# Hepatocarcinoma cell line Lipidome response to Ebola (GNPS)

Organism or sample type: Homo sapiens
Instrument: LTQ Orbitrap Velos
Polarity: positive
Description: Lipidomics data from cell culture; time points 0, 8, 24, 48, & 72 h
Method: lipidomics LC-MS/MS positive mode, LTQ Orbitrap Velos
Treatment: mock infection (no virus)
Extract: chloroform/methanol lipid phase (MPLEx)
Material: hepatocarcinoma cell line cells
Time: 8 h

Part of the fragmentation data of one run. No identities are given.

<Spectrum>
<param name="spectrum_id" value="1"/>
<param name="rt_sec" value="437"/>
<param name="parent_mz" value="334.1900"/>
<mz>119.085 120.089 213.241 212.237 215.257 214.254</mz>
<intensity>100 61 30 18 5 3</intensity>
</Spectrum>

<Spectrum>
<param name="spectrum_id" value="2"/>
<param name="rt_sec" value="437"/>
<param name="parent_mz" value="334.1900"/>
<mz>213.260 119.116 212.244 120.082 214.274 316.288</mz>
<intensity>100 83 60 56 27 5</intensity>
</Spectrum>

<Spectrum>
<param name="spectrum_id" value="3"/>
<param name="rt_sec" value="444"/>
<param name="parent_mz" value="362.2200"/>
<mz>345.188 344.281 98.975 97.095 157.042 123.146 101.085 113.103 115.060 306.217 302.298 327.186 232.238 343.178 334.359 285.219 137.176 326.255 288.141 111.067 304.219 191.209 125.148 181.194 273.188 155.142 317.087 295.203</mz>
<intensity>100 47 21 17 16 13 13 12 11 11 9 8 8 6 6 5 4 4 4 4 4 4 4 4 4 4 4 4</intensity>
</Spectrum>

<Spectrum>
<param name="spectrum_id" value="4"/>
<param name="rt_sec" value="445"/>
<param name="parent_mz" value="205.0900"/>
<mz>149.029 187.198 163.067 177.117 135.075 121.162 147.047 145.095 164.075 187.980 165.076 137.140</mz>
<intensity>100 66 25 25 23 15 13 12 6 4 2 2</intensity>
</Spectrum>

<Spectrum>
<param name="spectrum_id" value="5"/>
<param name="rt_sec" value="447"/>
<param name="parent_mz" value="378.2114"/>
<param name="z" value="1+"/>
<mz>360.111 99.089 361.280 248.184 157.103 97.093 111.149 101.080 109.139 318.278 141.062 342.320 289.233 95.055 343.187 131.087 155.136 129.137 142.179 121.074 320.351 195.223 287.351 191.230 211.217 322.173 171.201 319.097</mz>
<intensity>100 34 31 31 29 24 24 20 18 15 15 10 10 9 7 7 7 7 7 7 6 6 6 6 5 4 4 4</intensity>
</Spectrum>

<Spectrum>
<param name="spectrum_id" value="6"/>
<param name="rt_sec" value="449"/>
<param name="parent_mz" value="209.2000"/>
<mz>191.097 149.015 167.031 182.194 151.084 163.137 139.185 153.194 113.035 181.153 152.157 109.116</mz>
<intensity>100 83 55 11 8 7 5 4 3 3 2 2</intensity>
</Spectrum>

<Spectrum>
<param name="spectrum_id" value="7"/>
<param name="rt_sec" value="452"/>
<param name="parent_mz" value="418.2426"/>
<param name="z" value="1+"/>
<mz>401.356 363.229 387.323 402.310 331.323 373.232 359.199 383.369 361.244 400.491 391.312 123.142 321.299 191.182 289.188 151.148 275.133 347.313 179.105 317.282 149.157 237.222 377.420 319.311 109.097 195.189 345.269 279.290</mz>
<intensity>100 45 37 17 17 17 13 11 11 10 8 6 6 6 5 5 4 4 4 4 4 3 3 3 3 3 3 3</intensity>
</Spectrum>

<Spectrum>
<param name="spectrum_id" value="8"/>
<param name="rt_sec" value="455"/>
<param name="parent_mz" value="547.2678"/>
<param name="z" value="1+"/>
<mz>529.423 530.397 528.463 184.109 487.411 511.464 417.298 485.494 501.450 433.247 459.432 343.210 441.475 471.406 490.368 311.302 489.367 512.459 537.856 361.388 431.308 443.190 309.031 357.277 445.249 405.279 460.200 486.721</mz>
<intensity>100 37 31 20 13 12 9 8 7 6 6 5 5 5 4 4 4 4 4 3 3 3 3 3 3 3 3 3</intensity>
</Spectrum>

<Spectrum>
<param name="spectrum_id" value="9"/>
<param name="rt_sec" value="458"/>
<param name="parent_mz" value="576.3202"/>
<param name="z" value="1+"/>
<mz>559.330 557.502 558.445 518.309 433.123 541.280 517.252 446.289 516.378 339.337 501.375 515.361 531.408 403.307 123.090 513.461 540.216 155.128 413.350 444.500 265.249 487.438 445.378 391.186 432.249 184.113 499.380 461.319</mz>
<intensity>100 84 72 64 50 46 21 20 20 18 18 16 15 15 14 14 13 13 13 12 11 11 11 11 10 9 9 9</intensity>
</Spectrum>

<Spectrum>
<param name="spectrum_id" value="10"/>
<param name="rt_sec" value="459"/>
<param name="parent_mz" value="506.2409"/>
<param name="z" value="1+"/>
<mz>489.308 487.547 471.386 446.405 157.099 431.277 141.120 376.336 443.537 448.295 451.156 447.426 455.323 498.055 470.569 429.256 113.067 169.219 434.104 333.219 406.358 127.082 137.152 449.306 385.184 163.202 153.194 183.199</mz>
<intensity>100 56 23 20 19 14 13 12 10 9 8 8 8 8 8 8 7 7 7 6 6 6 5 5 5 5 5 5</intensity>
</Spectrum>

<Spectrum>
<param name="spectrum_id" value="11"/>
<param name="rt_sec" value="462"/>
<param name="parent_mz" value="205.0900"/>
<mz>149.112 187.159 163.143 161.160 119.130 162.177 164.204 123.065 97.117</mz>
<intensity>100 60 13 13 6 6 5 4 2</intensity>
</Spectrum>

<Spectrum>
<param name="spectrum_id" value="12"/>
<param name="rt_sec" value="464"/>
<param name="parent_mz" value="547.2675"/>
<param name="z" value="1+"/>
<mz>529.429 528.418 530.461 491.217 184.118 511.429 487.485 489.304 459.286 417.415 486.850 501.502 471.382 427.334 512.461 485.035 329.155 363.281 311.700 433.344 473.506 319.017 431.406 229.274 195.194 339.323 447.524 375.320</mz>
<intensity>100 50 39 27 14 10 8 8 7 7 6 4 4 4 4 4 4 4 3 3 3 3 3 3 3 3 2 2</intensity>
</Spectrum>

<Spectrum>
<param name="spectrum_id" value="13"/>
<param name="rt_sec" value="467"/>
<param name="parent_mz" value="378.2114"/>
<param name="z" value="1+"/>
<mz>322.009 360.278 361.278 99.041 320.959 115.031 280.151 113.104 123.128 97.107 248.236 111.128 343.331 195.086 141.100 318.265 101.078 359.329 196.223 109.126 142.027 155.169 137.091 336.314 334.315 216.233 125.001 151.009</mz>
<intensity>100 99 61 60 42 38 35 28 28 28 27 26 26 23 22 20 15 15 15 14 13 11 10 10 9 9 9 9</intensity>
</Spectrum>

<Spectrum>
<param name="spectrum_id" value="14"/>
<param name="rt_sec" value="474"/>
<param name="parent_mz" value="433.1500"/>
<mz>415.330 377.160 416.282 335.269 373.171 397.379 321.100 414.355 279.241 303.168 375.400 387.379 345.203 398.443 97.113 223.166 127.098 405.306 333.302 275.245 424.891 205.162 319.251 245.143 215.202 171.131 379.363 270.890</mz>
<intensity>100 42 39 23 13 12 11 10 9 8 8 7 6 6 5 5 5 5 5 5 5 4 4 4 4 4 3 3</intensity>
</Spectrum>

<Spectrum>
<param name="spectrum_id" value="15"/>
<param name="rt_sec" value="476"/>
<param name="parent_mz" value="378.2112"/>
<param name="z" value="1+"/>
<mz>360.297 361.250 99.022 248.209 115.067 123.072 111.144 113.104 141.147 155.194 318.292 195.137 131.142 109.094 142.157 85.078 95.128 139.144 343.208 231.219 181.111 196.223 197.185 143.157 179.126 114.118 177.161 159.189</mz>
<intensity>100 78 69 57 55 39 38 33 27 23 17 17 14 13 12 12 11 11 11 10 9 9 8 8 7 6 6 6</intensity>
</Spectrum>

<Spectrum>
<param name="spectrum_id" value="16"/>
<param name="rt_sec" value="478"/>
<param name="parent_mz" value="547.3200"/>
<mz>529.406 530.322 487.297 459.349 417.291 489.314 511.415 512.302 501.497 528.504 311.249 503.264 389.330 485.418 471.331 488.523 447.358 303.277 473.296 357.230 443.348 486.387 517.149 449.227 347.245 403.433 433.203 515.294</mz>
<intensity>100 44 20 19 17 14 14 12 11 11 8 8 6 5 5 5 4 4 4 4 4 4 4 4 4 4 3 3</intensity>
</Spectrum>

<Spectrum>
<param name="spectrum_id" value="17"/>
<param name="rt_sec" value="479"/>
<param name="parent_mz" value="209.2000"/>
<mz>191.094 149.030 167.024 182.225 151.161 153.116 139.175 181.190 173.101 113.127</mz>
<intensity>100 71 44 6 6 4 4 4 3 2</intensity>
</Spectrum>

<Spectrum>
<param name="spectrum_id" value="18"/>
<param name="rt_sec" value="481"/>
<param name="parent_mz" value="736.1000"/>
<mz>719.136</mz>
<intensity>100</intensity>
</Spectrum>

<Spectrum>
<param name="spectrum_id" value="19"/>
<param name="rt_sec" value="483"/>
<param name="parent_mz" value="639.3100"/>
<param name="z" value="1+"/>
<mz>583.248 582.246 527.186 526.184 639.311 394.090 395.091 393.086 338.027 337.023 525.183 471.124 470.122 581.245 339.029</mz>
<intensity>100 31 31 18 14 10 7 6 4 3 3 3 2 2 2</intensity>
</Spectrum>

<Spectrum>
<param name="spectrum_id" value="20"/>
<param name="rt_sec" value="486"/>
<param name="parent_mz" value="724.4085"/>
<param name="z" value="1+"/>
<mz>638.436 707.537 637.355 689.471 663.426 664.584 706.643 716.107 594.297 661.613 635.614 339.319 552.650 639.379 666.587 688.293 606.385 481.413 660.724 265.289 295.164 253.211 493.539 674.448 479.282 506.428 519.839 626.711</mz>
<intensity>100 62 49 45 42 36 30 23 22 19 17 17 15 15 15 14 14 13 13 13 12 12 11 11 11 11 11 11</intensity>
</Spectrum>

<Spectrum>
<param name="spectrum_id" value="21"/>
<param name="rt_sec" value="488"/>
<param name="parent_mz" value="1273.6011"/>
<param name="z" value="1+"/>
<mz>581.242 525.181 637.305 393.086 337.024 1124.219 469.107 783.270 582.236 180.988 1120.319 395.382</mz>
<intensity>100 27 24 13 5 3 3 3 3 2 2 2</intensity>
</Spectrum>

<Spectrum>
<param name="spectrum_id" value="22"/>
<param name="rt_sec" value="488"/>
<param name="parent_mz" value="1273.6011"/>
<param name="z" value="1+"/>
<mz>637.294 581.203 525.176 637.940</mz>
<intensity>100 40 13 3</intensity>
</Spectrum>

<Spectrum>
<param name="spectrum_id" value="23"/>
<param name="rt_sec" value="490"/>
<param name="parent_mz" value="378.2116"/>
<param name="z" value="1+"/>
<mz>360.059 361.203 99.093 101.103 141.048 115.121 123.068 248.211 111.092 157.106 322.104 195.108 318.144 320.729 343.189 129.139 319.248 138.936 231.224 142.085 220.201 126.991 132.016 135.173 121.136 269.162 295.204 96.092</mz>
<intensity>100 82 72 55 48 46 44 42 38 30 23 17 16 16 15 14 13 13 11 10 9 8 8 8 8 7 7 7</intensity>
</Spectrum>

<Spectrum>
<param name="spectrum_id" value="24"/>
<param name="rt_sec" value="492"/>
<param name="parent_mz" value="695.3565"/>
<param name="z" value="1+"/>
<mz>677.533 565.402 619.404 686.989 637.553 491.314 635.464 634.316 621.399 678.662 237.020 362.333 535.409 451.300 479.355 659.754 605.451 465.411 437.280 371.314 607.566 507.446 353.210 350.429 422.863 475.392 393.307 379.285</mz>
<intensity>100 45 39 27 24 24 24 24 22 21 19 18 18 18 17 16 15 14 13 13 13 13 12 12 12 12 12 11</intensity>
</Spectrum>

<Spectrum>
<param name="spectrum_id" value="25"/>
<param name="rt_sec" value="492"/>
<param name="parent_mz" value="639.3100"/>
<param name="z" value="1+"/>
<mz>583.249 527.186 582.246 526.183 639.312 394.090 395.091 393.087 338.027 471.124 339.029 470.120 337.025</mz>
<intensity>100 33 21 15 13 8 7 4 3 2 2 2 2</intensity>
</Spectrum>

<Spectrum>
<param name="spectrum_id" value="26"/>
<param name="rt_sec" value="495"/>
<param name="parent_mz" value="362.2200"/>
<mz>345.191 344.292 157.191 113.088 115.129 316.316 295.316 171.106 327.154 326.326 215.194 304.192 153.178 287.218 181.170 285.142 141.091 302.122 139.063 334.344 303.185 264.227 107.069 240.294 311.343 121.122 299.158 274.303</mz>
<intensity>100 26 13 12 9 6 6 5 5 5 5 5 4 4 4 4 3 3 3 3 3 3 3 3 3 3 2 2</intensity>
</Spectrum>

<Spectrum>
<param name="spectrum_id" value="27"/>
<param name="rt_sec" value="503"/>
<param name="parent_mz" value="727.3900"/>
<mz>669.330 613.266 123.041 237.109 181.083 195.099 184.073 295.153 137.057 369.188 267.120 223.094 221.114 253.141 251.126 253.103 209.078 281.134 239.091 365.184 425.213 383.200 165.053 351.173 325.163 306.292 339.150 97.014</mz>
<intensity>100 37 31 18 16 15 15 13 12 11 10 10 10 9 8 8 7 7 6 6 6 6 5 5 5 5 5 5</intensity>
</Spectrum>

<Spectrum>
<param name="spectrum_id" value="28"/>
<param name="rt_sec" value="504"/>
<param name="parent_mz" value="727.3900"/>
<mz>669.444 709.568 597.373 667.420 639.370 710.520 481.305 708.684 539.249 309.081 613.397 267.103 409.301 353.056 383.180 311.230 367.182 425.193 633.470 595.265 465.302 325.255 365.198 495.286 467.314 239.068 541.393 349.322</mz>
<intensity>100 15 12 11 7 5 4 4 4 4 4 4 4 4 4 4 4 4 4 3 3 3 3 3 3 3 3 3</intensity>
</Spectrum>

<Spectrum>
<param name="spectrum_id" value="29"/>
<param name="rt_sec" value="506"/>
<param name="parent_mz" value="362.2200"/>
<mz>119.085 120.089 241.272 240.268 242.275 99.044 121.092 101.059</mz>
<intensity>100 63 49 25 4 3 2 2</intensity>
</Spectrum>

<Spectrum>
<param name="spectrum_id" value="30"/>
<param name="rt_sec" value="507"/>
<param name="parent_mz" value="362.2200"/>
<mz>241.262 345.144 119.055 240.249 120.132 99.047 344.246 113.067 157.011 327.083 115.031 123.130 101.056 343.356 295.242 334.317 285.240 111.127 121.132 299.354 155.124 143.122 171.068 302.090 117.085 250.227</mz>
<intensity>100 79 47 46 30 19 18 13 12 11 9 8 7 7 5 5 5 4 4 3 3 3 3 3 2 2</intensity>
</Spectrum>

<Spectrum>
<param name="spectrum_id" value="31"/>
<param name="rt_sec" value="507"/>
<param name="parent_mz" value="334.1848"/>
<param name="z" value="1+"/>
<mz>317.246 316.206 97.091 101.115 149.163 171.134 169.185 167.131 299.170 115.056 123.144 157.166 288.926 204.198 109.118 111.122 127.064 334.181 215.124 237.250 274.198 271.292 131.136 153.193 243.064 207.199 225.045 199.218</mz>
<intensity>100 83 38 32 28 26 24 23 20 20 20 15 14 14 14 13 12 12 11 11 9 9 8 8 8 8 8 7</intensity>
</Spectrum>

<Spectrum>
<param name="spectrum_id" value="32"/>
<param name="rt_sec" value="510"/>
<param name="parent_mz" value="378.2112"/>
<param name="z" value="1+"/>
<mz>360.125 361.170 99.006 115.150 248.233 113.048 97.074 141.181 101.132 111.112 123.046 157.164 109.104 342.314 195.135 363.304 343.184 332.362 336.026 137.161 131.047 333.245 320.207 322.161 231.147 129.092 125.072 289.262</mz>
<intensity>100 72 49 34 32 28 27 24 23 23 21 17 15 15 13 13 12 11 11 10 9 9 8 8 8 8 7 7</intensity>
</Spectrum>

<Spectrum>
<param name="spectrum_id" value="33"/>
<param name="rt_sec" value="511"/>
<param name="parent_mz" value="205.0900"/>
<mz>149.034 187.158 163.187 177.194 147.100 164.020 159.206 145.143 119.105 121.137 91.084 109.978</mz>
<intensity>100 87 37 33 15 13 12 10 5 3 2 2</intensity>
</Spectrum>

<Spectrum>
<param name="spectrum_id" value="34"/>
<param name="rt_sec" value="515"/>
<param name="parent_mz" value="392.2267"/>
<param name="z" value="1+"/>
<mz>374.301 375.226 373.374 357.194 113.047 332.381 149.126 115.009 334.407 262.185 157.157 280.213 171.192 101.073 329.283 123.123 356.124 141.061 341.211 348.233 279.224 346.289 95.122 111.129 333.286 331.405 109.145 150.130</mz>
<intensity>100 77 36 33 20 18 18 17 17 16 15 13 12 11 11 11 11 11 10 10 9 8 8 8 8 8 7 7</intensity>
</Spectrum>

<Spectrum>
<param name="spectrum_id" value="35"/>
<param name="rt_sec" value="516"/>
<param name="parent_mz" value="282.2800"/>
<mz>264.273 252.301 265.252 236.234 246.163 224.228 135.148 240.238 222.135 95.064 170.212 194.134 223.263 265.896</mz>
<intensity>100 77 37 10 9 7 5 5 5 4 4 3 3 2</intensity>
</Spectrum>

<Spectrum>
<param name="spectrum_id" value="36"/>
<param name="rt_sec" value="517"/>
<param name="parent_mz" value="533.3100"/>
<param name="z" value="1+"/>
<mz>515.431 524.847 473.323 516.400 445.434 403.235 475.275 497.408 489.573 487.552 498.350 433.344 343.303 471.531 456.341 457.288 435.134 123.102 255.201 431.338 377.300 389.462 517.725 503.094 361.221 347.188 459.329 329.299</mz>
<intensity>100 36 32 24 23 20 17 16 10 9 9 8 7 6 6 6 6 5 5 5 5 5 5 5 4 4 4 4</intensity>
</Spectrum>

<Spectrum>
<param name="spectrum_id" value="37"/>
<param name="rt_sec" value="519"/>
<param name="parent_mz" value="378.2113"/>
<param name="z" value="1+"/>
<mz>360.341 99.113 361.282 115.051 157.084 97.124 248.182 101.104 123.052 111.123 359.316 113.084 231.081 141.119 137.125 93.098 343.215 290.143 318.182 142.117 151.160 196.132 311.276 304.318 195.187 171.044 127.092 177.212</mz>
<intensity>100 62 58 55 48 45 41 37 33 30 29 26 26 24 19 19 18 17 16 15 14 13 12 12 12 11 9 9</intensity>
</Spectrum>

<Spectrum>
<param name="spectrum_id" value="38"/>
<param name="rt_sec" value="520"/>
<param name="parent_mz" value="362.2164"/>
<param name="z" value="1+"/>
<mz>345.161 344.210 99.097 113.049 156.979 123.154 137.089 101.120 287.209 115.149 111.140 232.230 326.855 136.114 181.088 141.172 343.341 95.047 269.203 171.155 110.066 291.280 191.196 213.196 302.233 152.881 215.187 119.150</mz>
<intensity>100 32 21 19 10 10 10 9 9 9 9 7 7 6 6 5 5 5 4 4 4 4 4 3 3 3 3 3</intensity>
</Spectrum>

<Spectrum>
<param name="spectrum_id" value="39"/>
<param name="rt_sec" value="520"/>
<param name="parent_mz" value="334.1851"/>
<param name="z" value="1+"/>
<mz>317.241 316.230 171.120 101.083 169.133 97.121 299.189 115.089 157.150 113.012 276.281 131.176 298.208 149.184 290.192 274.205 167.118 259.111 187.121 257.202 111.054 289.093 306.136 151.077 293.290 162.168 270.120 256.196</mz>
<intensity>100 69 28 23 23 22 21 19 18 17 10 9 8 8 7 7 7 6 6 6 6 6 5 5 5 5 5 4</intensity>
</Spectrum>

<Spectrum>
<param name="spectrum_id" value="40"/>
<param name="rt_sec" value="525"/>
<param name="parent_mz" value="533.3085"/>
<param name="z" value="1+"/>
<mz>515.423 524.885 475.057 516.331 445.309 473.351 514.685 403.270 497.377 487.469 498.390 489.402 459.372 343.114 471.455 347.338 289.169 435.295 457.315 361.344 433.319 419.304 269.140 387.278 345.274 522.084 305.373 265.295</mz>
<intensity>100 43 30 29 25 24 21 19 14 12 11 11 10 9 9 7 7 6 6 6 6 6 6 6 5 5 5 5</intensity>
</Spectrum>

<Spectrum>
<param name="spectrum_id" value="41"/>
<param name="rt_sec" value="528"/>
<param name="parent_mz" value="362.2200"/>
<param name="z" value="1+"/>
<mz>119.086 120.089 241.272 240.269 243.288 242.288</mz>
<intensity>100 57 28 16 5 2</intensity>
</Spectrum>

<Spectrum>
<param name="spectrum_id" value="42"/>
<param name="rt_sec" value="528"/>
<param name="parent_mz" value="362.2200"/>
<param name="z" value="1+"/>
<mz>241.280 119.060 240.292 120.087 242.273 345.220 344.287</mz>
<intensity>100 74 47 43 25 7 4</intensity>
</Spectrum>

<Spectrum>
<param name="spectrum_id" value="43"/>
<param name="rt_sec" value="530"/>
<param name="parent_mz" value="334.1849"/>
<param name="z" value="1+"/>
<mz>317.183 316.143 101.054 97.122 171.128 169.117 149.039 115.128 99.119 299.226 109.136 113.095 155.199 157.177 123.155 298.311 167.205 151.189 140.950 124.149 139.081 271.258 319.043 111.038 131.098 288.190 292.245 283.259</mz>
<intensity>100 73 37 37 33 31 23 22 21 21 20 20 16 14 14 14 14 13 13 13 10 10 10 10 9 9 8 8</intensity>
</Spectrum>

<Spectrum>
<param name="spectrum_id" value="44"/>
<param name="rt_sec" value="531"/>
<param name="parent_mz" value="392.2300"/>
<mz>375.249 374.260 357.291 113.076 157.046 280.136 99.105 279.287 149.035 329.215 123.166 97.112 262.245 100.990 115.113 195.126 111.099 171.151 384.049 325.195 169.102 125.104 127.149 167.082 332.207 346.392 153.107 333.145</mz>
<intensity>100 74 40 34 32 31 26 21 20 20 19 18 17 16 15 13 12 11 11 10 10 10 10 10 9 9 8 7</intensity>
</Spectrum>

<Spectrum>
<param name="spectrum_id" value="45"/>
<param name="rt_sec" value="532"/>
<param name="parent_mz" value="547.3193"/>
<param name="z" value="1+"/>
<mz>487.322 529.428 488.323 530.381 528.519 417.261 489.305 485.545 459.457 512.276 471.376 311.358 501.494 503.520 359.283 443.225 538.494 511.520 502.743</mz>
<intensity>100 51 36 20 9 9 7 5 4 3 3 3 3 3 3 2 2 2 2</intensity>
</Spectrum>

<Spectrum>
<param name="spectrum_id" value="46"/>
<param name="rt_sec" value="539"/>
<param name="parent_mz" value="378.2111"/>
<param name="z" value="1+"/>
<mz>360.289 361.107 115.133 248.188 157.118 123.075 141.157 97.077 318.223 101.136 111.069 125.002 131.120 342.290 279.182 151.200 155.038 197.121 289.925 142.127 331.363 83.114 343.211 191.240 167.147 139.131 175.211 137.094</mz>
<intensity>100 63 43 38 37 31 29 27 26 21 21 15 14 14 10 9 9 8 8 8 8 7 7 7 7 7 6 6</intensity>
</Spectrum>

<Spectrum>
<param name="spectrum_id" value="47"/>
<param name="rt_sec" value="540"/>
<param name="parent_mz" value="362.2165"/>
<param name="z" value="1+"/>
<mz>345.192 344.330 119.073 99.099 120.079 113.067 157.042 115.143 232.059 327.250 302.184 123.123 95.133 295.250 137.069 326.261 285.274 135.117 153.160 167.143 320.265 215.133 199.170 269.311 287.222 343.328 139.169 315.183</mz>
<intensity>100 38 32 27 22 19 15 15 11 11 11 8 8 7 6 6 6 5 5 5 5 5 4 4 4 4 4 4</intensity>
</Spectrum>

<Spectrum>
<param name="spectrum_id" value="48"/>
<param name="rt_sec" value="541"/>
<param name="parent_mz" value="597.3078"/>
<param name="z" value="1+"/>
<mz>123.042 237.109 181.083 137.057 295.151 195.100 223.093 251.125 193.084 267.119 353.192 331.130 209.079 455.134 253.106 123.080 323.145 309.169 179.066 179.105 221.115 365.177 309.131 177.087 351.177 293.136 295.115 165.052</mz>
<intensity>100 54 49 42 41 40 37 27 26 25 23 23 23 21 19 19 18 18 17 16 16 16 15 15 14 14 14 14</intensity>
</Spectrum>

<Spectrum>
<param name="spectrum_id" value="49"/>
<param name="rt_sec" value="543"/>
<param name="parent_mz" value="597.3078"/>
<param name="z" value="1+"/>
<mz>579.382 467.209 537.268 539.384 353.133 295.160 523.404 455.199 578.580 509.397 293.116 365.295 325.126 580.467 409.255 387.195 267.182 369.228 451.344 423.230 253.150 479.660 367.289 437.282 339.224 237.177 481.297 349.234</mz>
<intensity>100 73 64 35 34 22 22 22 20 20 19 19 19 19 18 16 16 16 15 15 15 14 14 14 14 14 14 12</intensity>
</Spectrum>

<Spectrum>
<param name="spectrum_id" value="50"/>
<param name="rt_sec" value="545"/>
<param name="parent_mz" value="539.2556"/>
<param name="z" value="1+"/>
<mz>483.223 159.058 231.063 253.107 175.022 521.427 479.291 409.287 520.627 481.335 131.040 522.391 295.163 451.357 287.166 351.222 309.224 425.081 141.088</mz>
<intensity>100 48 33 17 16 12 7 7 5 5 4 3 3 3 3 3 2 2 2</intensity>
</Spectrum>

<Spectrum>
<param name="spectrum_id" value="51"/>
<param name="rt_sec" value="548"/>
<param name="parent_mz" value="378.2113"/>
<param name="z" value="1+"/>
<mz>99.082 359.666 361.231 115.150 141.034 123.067 101.128 111.122 378.214 343.167 157.185 318.362 137.172 109.143 159.210 317.667 332.311 327.225 311.145 171.060 139.064 203.196 85.104 142.108 315.337 320.247 124.121 246.211</mz>
<intensity>100 97 96 90 62 54 53 49 41 40 38 37 32 32 27 26 25 25 22 19 19 19 19 18 18 18 17 16</intensity>
</Spectrum>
